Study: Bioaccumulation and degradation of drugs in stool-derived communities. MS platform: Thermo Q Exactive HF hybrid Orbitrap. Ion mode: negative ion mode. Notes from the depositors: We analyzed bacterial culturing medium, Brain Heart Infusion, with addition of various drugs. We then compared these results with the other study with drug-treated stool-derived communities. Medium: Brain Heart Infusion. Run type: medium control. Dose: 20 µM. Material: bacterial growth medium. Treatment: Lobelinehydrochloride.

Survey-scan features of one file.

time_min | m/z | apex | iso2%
2.67 | 362.120 | 2.6e5 | -
2.67 | 472.242 | 2.5e5 | -
2.67 | 207.051 | 2.5e5 | -
2.67 | 341.183 | 2.4e5 | -
2.67 | 247.043 | 2.3e5 | -
2.67 | 200.056 | 2.1e5 | -
2.67 | 246.044 | 2.0e5 | -
2.67 | 389.130 | 2.0e5 | -
2.67 | 504.148 | 1.4e6 | -
2.67 | 279.099 | 1.3e6 | -
2.67 | 525.231 | 1.3e6 | -
2.67 | 196.072 | 1.2e6 | -
2.67 | 560.240 | 1.0e6 | -
2.67 | 470.152 | 9.5e5 | -
2.67 | 330.077 | 9.3e5 | -
2.67 | 522.231 | 8.9e5 | -
2.67 | 371.267 | 7.1e5 | -
2.67 | 498.231 | 5.4e5 | -
2.67 | 284.136 | 5.3e5 | -
2.67 | 357.251 | 5.1e5 | -
2.67 | 417.199 | 5.0e5 | -
2.67 | 431.215 | 4.8e5 | -
2.67 | 283.153 | 4.7e5 | -
2.67 | 284.045 | 4.6e5 | -
2.67 | 131.045 | 4.5e5 | -
2.67 | 529.263 | 4.0e5 | -
2.67 | 243.018 | 3.9e5 | -
2.67 | 573.268 | 3.3e5 | -
2.67 | 206.057 | 2.8e5 | -
2.67 | 447.210 | 2.7e5 | -
2.67 | 231.925 | 2.6e5 | -
2.67 | 473.225 | 2.5e5 | -
2.67 | 233.930 | 2.5e5 | -
2.67 | 313.115 | 2.4e5 | -
2.67 | 132.985 | 2.0e5 | -
2.67 | 354.105 | 2.0e5 | -
2.67 | 470.226 | 1.6e5 | -
2.67 | 466.205 | 1.6e5 | -
2.68 | 544.263 | 8.5e5 | -
2.68 | 446.142 | 6.5e5 | -
2.68 | 130.050 | 5.9e5 | -
2.68 | 155.046 | 5.5e5 | -
2.68 | 484.215 | 5.0e5 | -
2.68 | 298.070 | 4.8e5 | -
2.68 | 468.220 | 3.5e5 | -
2.68 | 272.078 | 3.1e5 | -
2.68 | 234.062 | 3.0e5 | -
2.68 | 457.230 | 2.4e5 | -
2.68 | 61.033 | 2.2e5 | -
2.68 | 306.113 | 2.2e5 | -
2.68 | 490.166 | 1.8e5 | -
2.68 | 472.204 | 1.3e5 | -
2.69 | 263.071 | 1.3e6 | -
2.69 | 191.055 | 8.5e5 | -
2.69 | 262.057 | 2.8e5 | -
2.69 | 563.247 | 1.6e5 | -
2.69 | 61.032 | 1.5e5 | -
2.70 | 526.215 | 1.1e6 | -
2.70 | 495.258 | 3.5e5 | -
2.70 | 202.997 | 3.0e5 | -
2.70 | 269.137 | 2.4e5 | -
2.70 | 359.108 | 1.8e5 | -
2.70 | 484.242 | 1.4e6 | -
2.70 | 226.039 | 1.4e6 | -
2.70 | 421.183 | 1.3e6 | -
2.70 | 435.189 | 1.2e6 | -
2.70 | 315.168 | 1.2e6 | -
2.70 | 191.009 | 1.1e6 | -
2.70 | 298.114 | 8.8e5 | -
2.70 | 267.099 | 8.1e5 | -
2.70 | 344.110 | 4.8e5 | -
2.70 | 191.002 | 4.7e5 | -
2.70 | 201.099 | 2.8e5 | -
2.70 | 389.205 | 2.7e5 | -
2.70 | 216.051 | 2.6e5 | -
2.70 | 396.054 | 2.6e5 | -
2.70 | 574.273 | 2.5e5 | -
2.70 | 206.067 | 2.5e5 | -
2.70 | 313.152 | 2.0e5 | -
2.70 | 173.056 | 1.9e5 | -
2.71 | 309.109 | 1.2e6 | -
2.71 | 628.311 | 1.0e6 | -
2.71 | 72.008 | 9.8e5 | -
2.71 | 753.380 | 8.9e5 | -
2.71 | 171.077 | 8.5e5 | -
2.71 | 259.091 | 6.4e5 | -
2.71 | 186.038 | 6.2e5 | -
2.71 | 476.152 | 5.9e5 | -
2.71 | 140.966 | 5.4e5 | -
2.71 | 317.136 | 4.9e5 | -
2.71 | 119.047 | 4.8e5 | -
2.71 | 276.102 | 3.3e5 | -
2.71 | 663.301 | 3.2e5 | -
2.71 | 61.279 | 3.1e5 | -
2.71 | 258.979 | 3.0e5 | -
2.71 | 61.278 | 2.8e5 | -
2.71 | 458.226 | 2.8e5 | -
2.71 | 246.111 | 2.5e5 | -
2.71 | 300.083 | 1.7e5 | -
2.71 | 124.040 | 1.7e5 | -
2.71 | 185.006 | 1.7e5 | -
2.71 | 513.268 | 1.7e5 | -
2.71 | 260.114 | 1.5e5 | -
2.72 | 256.130 | 1.1e6 | -
2.72 | 182.057 | 8.2e5 | -
2.72 | 331.162 | 6.1e5 | -
2.72 | 266.078 | 3.5e5 | -
2.72 | 294.110 | 2.8e5 | -
2.72 | 460.169 | 1.5e5 | -
2.72 | 262.093 | 1.4e5 | -
2.72 | 264.073 | 1.4e5 | -
2.72 | 416.215 | 1.3e5 | -
2.72 | 369.043 | 1.3e6 | -
2.72 | 295.094 | 1.2e6 | -
2.72 | 379.172 | 6.2e5 | -
2.72 | 407.168 | 4.2e5 | -
2.72 | 459.210 | 3.4e5 | -
2.72 | 372.105 | 3.0e5 | -
2.72 | 334.108 | 2.7e5 | -
2.72 | 129.936 | 1.9e5 | -
2.72 | 142.050 | 1.5e5 | -
2.73 | 811.422 | 7.6e5 | -
2.73 | 288.120 | 7.4e5 | -
2.73 | 385.137 | 6.8e5 | -
2.73 | 607.214 | 5.2e5 | -
2.73 | 569.295 | 4.6e5 | -
2.73 | 866.391 | 3.8e5 | -
2.73 | 660.312 | 3.3e5 | -
2.73 | 321.049 | 2.7e5 | -
2.73 | 366.131 | 2.5e5 | -
2.73 | 128.959 | 2.2e5 | -
2.73 | 357.178 | 2.1e5 | -
2.73 | 415.147 | 1.3e5 | -
2.74 | 489.203 | 1.2e6 | -
2.74 | 456.210 | 3.5e5 | -
2.74 | 514.252 | 2.9e5 | -
2.74 | 330.094 | 2.9e5 | -
2.74 | 470.190 | 2.3e5 | -
2.74 | 380.147 | 2.0e5 | -
2.74 | 245.078 | 2.0e5 | -
2.74 | 165.001 | 1.9e5 | -
2.74 | 448.242 | 1.8e5 | -
2.74 | 261.073 | 1.7e5 | -
2.74 | 229.156 | 1.7e5 | -
2.74 | 355.162 | 1.5e5 | -
2.74 | 217.083 | 1.5e5 | -
2.74 | 543.279 | 1.4e6 | -
2.74 | 241.131 | 5.4e5 | -
2.74 | 422.178 | 5.2e5 | -
2.74 | 371.121 | 4.8e5 | -
2.74 | 296.102 | 3.6e5 | -
2.74 | 336.121 | 3.4e5 | -
2.74 | 478.191 | 3.4e5 | -
2.74 | 160.061 | 3.0e5 | -
2.74 | 410.106 | 2.7e5 | -
2.74 | 352.064 | 2.3e5 | -
2.74 | 314.136 | 2.2e5 | -
2.74 | 323.121 | 2.1e5 | -
2.74 | 526.252 | 1.7e5 | -
2.74 | 204.051 | 1.6e5 | -
2.74 | 420.199 | 1.6e5 | -
2.75 | 413.070 | 1.4e6 | -
2.75 | 308.125 | 9.3e5 | -
2.75 | 317.098 | 6.6e5 | -
2.75 | 374.119 | 3.8e5 | -
2.75 | 197.012 | 2.8e5 | -
2.75 | 476.215 | 2.7e5 | -
2.75 | 216.099 | 2.7e5 | -
2.75 | 541.263 | 2.7e5 | -
2.75 | 361.173 | 2.1e5 | -
2.75 | 351.141 | 2.0e5 | -
2.75 | 213.088 | 1.8e5 | -
2.75 | 422.070 | 1.4e5 | -
2.76 | 209.066 | 1.1e6 | -
2.76 | 210.088 | 1.1e6 | -
2.76 | 341.109 | 5.1e5 | -
2.76 | 357.251 | 4.8e5 | -
2.76 | 560.258 | 4.5e5 | -
2.76 | 343.235 | 3.0e5 | -
2.76 | 359.194 | 2.7e5 | -
2.76 | 324.120 | 2.7e5 | -
2.76 | 261.099 | 2.4e5 | -
2.76 | 275.125 | 2.2e5 | -
2.76 | 657.323 | 2.1e5 | -
2.76 | 455.102 | 2.1e5 | -
2.76 | 303.083 | 1.9e5 | -
2.76 | 343.126 | 1.8e5 | -
2.76 | 377.086 | 1.7e5 | -
2.76 | 566.751 | 1.7e5 | -
2.76 | 414.273 | 1.3e5 | -
2.77 | 685.319 | 1.0e6 | -
2.77 | 746.356 | 7.6e5 | -
2.77 | 506.274 | 4.4e5 | -
2.77 | 716.348 | 2.6e5 | -
2.77 | 420.235 | 2.2e5 | -
2.77 | 366.215 | 2.2e5 | -
2.77 | 645.311 | 2.0e5 | -
2.77 | 355.236 | 1.8e5 | -
2.77 | 210.991 | 1.1e6 | -
2.77 | 284.136 | 1.0e6 | -
